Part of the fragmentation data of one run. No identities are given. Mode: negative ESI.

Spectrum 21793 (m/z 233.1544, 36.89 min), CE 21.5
strong (>30%): 233.1523
medium (5-30%): 112.9840 138.9988 157.8842 159.8928 188.9418 200.9395 201.9401
weak (<5%): 83.0485 137.0027 144.9512 155.8876 158.8840 158.8922 159.0651 176.9414 200.8660 201.8644

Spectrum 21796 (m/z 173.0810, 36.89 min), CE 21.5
strong (>30%): 111.0802 173.0810
medium (5-30%): 59.0122 78.9533 112.9844 129.0906
weak (<5%): 62.9389 76.9574 111.0442 127.1119 129.0542 129.8783 155.8855 156.8936

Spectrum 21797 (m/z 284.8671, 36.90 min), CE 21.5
strong (>30%): 252.8769
medium (5-30%): 112.9842 158.8896

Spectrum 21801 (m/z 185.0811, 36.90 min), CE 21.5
strong (>30%): 140.8987 141.0909 156.8936 185.0809
medium (5-30%): 112.9842 125.0961

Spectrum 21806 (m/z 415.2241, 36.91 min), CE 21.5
strong (>30%): 80.9650 112.9840 165.8668 212.9106 213.9120 241.9151 277.0659 331.8072 332.0878 381.3924 383.3728

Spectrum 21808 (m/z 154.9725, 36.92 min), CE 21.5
strong (>30%): 112.9842
medium (5-30%): 58.9899 60.9856 68.9942

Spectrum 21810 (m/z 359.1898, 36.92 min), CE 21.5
strong (>30%): 82.9901 112.9842 233.1654 295.1802

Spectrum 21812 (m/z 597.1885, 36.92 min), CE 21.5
strong (>30%): 115.9193 158.9744
medium (5-30%): 100.9321 112.9842

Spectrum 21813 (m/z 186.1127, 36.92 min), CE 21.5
strong (>30%): 125.0959 186.1127
medium (5-30%): 142.8971 158.8921
weak (<5%): 99.9241 112.9842

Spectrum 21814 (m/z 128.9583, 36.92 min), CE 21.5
strong (>30%): 85.0280 101.0226
medium (5-30%): 69.8908 70.0151

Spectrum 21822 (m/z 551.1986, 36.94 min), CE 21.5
strong (>30%): 112.9842
medium (5-30%): 68.9942

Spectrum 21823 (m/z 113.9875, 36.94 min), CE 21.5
strong (>30%): 68.9942 69.9976
medium (5-30%): 59.0487 113.9876

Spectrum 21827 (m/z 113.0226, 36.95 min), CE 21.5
strong (>30%): 68.9942

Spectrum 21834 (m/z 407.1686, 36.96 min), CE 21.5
strong (>30%): 112.9842
medium (5-30%): 71.0947

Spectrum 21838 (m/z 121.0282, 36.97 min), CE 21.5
strong (>30%): 121.0281
medium (5-30%): 70.3746
weak (<5%): 61.9867 74.8516 75.4215 97.2663

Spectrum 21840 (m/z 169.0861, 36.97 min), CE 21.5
strong (>30%): 125.0958 169.0859
medium (5-30%): 71.0486 125.0597
weak (<5%): 97.0640

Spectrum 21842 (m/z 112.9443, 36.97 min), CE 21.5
strong (>30%): 68.9942

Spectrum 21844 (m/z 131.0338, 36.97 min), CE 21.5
strong (>30%): 85.0644 87.0438 113.9249 131.0336
medium (5-30%): 99.9243

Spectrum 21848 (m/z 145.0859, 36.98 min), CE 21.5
strong (>30%): 100.9321 101.0594 115.9193
medium (5-30%): 83.0487 99.0801 116.9193 116.9269 145.0856
weak (<5%): 99.9247

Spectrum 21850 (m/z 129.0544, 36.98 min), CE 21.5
strong (>30%): 61.9869 71.0026 71.0067 85.0281
medium (5-30%): 53.0015

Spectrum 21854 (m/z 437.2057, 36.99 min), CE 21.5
strong (>30%): 112.9842
medium (5-30%): 68.9942

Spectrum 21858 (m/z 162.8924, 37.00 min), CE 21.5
strong (>30%): 162.8924
weak (<5%): 91.0207 118.9911 119.0134 119.0488 143.9405

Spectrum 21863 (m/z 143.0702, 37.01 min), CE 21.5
strong (>30%): 70.4244
medium (5-30%): 66.7175 102.1830 126.2027

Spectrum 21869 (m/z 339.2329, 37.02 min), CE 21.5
strong (>30%): 339.2328
weak (<5%): 163.1113

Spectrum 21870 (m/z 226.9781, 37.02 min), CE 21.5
strong (>30%): 112.9842
medium (5-30%): 68.9942

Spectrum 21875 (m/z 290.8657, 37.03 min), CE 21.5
strong (>30%): 258.8756
medium (5-30%): 164.8877

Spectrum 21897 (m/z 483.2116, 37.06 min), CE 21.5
strong (>30%): 69.9242 112.9842 115.9195 158.9745
medium (5-30%): 69.9202 100.9322 143.1188 306.8635 306.9772 342.3329 373.9660 396.4292 479.4006

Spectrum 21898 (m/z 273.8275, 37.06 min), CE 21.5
strong (>30%): 179.8398 273.8274
medium (5-30%): 70.6676 71.1827 71.1869 100.2262 112.9843 140.7169

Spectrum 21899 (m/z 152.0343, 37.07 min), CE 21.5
strong (>30%): 152.0342
medium (5-30%): 108.0439
weak (<5%): 109.0278 122.0358

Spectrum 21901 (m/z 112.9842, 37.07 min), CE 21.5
strong (>30%): 68.9942
medium (5-30%): 112.9842

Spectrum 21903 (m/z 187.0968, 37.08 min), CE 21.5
strong (>30%): 125.0958 187.0967
medium (5-30%): 142.8970 143.8977 158.8920 159.8928
weak (<5%): 99.9242 115.9195 143.0702 143.1064 169.0855

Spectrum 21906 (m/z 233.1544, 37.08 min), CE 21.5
strong (>30%): 233.1526
medium (5-30%): 70.0755 112.9842 138.9988 157.8844 158.8907 159.8927 188.9417 200.9394 201.9401
weak (<5%): 83.0481 100.9240 158.8811 158.9295 159.0643 174.8868 176.9400 187.9352 200.8639 201.8635

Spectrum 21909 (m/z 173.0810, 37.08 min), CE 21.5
strong (>30%): 111.0801 173.0810
medium (5-30%): 59.0123 78.9531 112.9844 127.1114 129.0908 155.8857
weak (<5%): 53.9758 76.9572 104.9527 129.8777 156.8938

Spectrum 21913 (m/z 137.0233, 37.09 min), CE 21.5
strong (>30%): 93.0331 137.0232
medium (5-30%): 93.0443 108.0207 133.9167

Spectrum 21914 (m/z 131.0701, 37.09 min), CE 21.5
strong (>30%): 87.0435 131.0701
medium (5-30%): 73.8852 85.0644 89.9001 99.9242 113.9252

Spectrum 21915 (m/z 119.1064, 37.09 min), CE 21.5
strong (>30%): 61.9866 100.9244

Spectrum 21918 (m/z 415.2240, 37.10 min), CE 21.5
strong (>30%): 206.9503 212.9110 213.9121 215.8470 241.9134 242.9123 312.7108
medium (5-30%): 85.8759 178.9921

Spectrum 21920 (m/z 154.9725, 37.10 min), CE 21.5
strong (>30%): 112.9842
medium (5-30%): 58.9899 60.9856 68.9942 69.0059

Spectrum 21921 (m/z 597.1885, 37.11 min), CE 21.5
strong (>30%): 115.9194 158.9744
medium (5-30%): 100.9322 112.9842

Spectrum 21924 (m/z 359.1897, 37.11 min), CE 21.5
strong (>30%): 112.9841 233.1656
medium (5-30%): 222.8780 286.9861 295.1802

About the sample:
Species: Solanum lycopersicum
Acquired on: Thermo Q Exactive Plus Orbitrap
Sample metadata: material: roots; method: C30 reversed phase, negative mode; strain: Moneymaker; treatment: hypoxia (48 h waterlogging); extract: isopropanol/chloroform/methanol lipid extraction; chromatography: Reversed phase; Thermo Accucore C30 (150 x 2.1mm,2.6um)
Dataset: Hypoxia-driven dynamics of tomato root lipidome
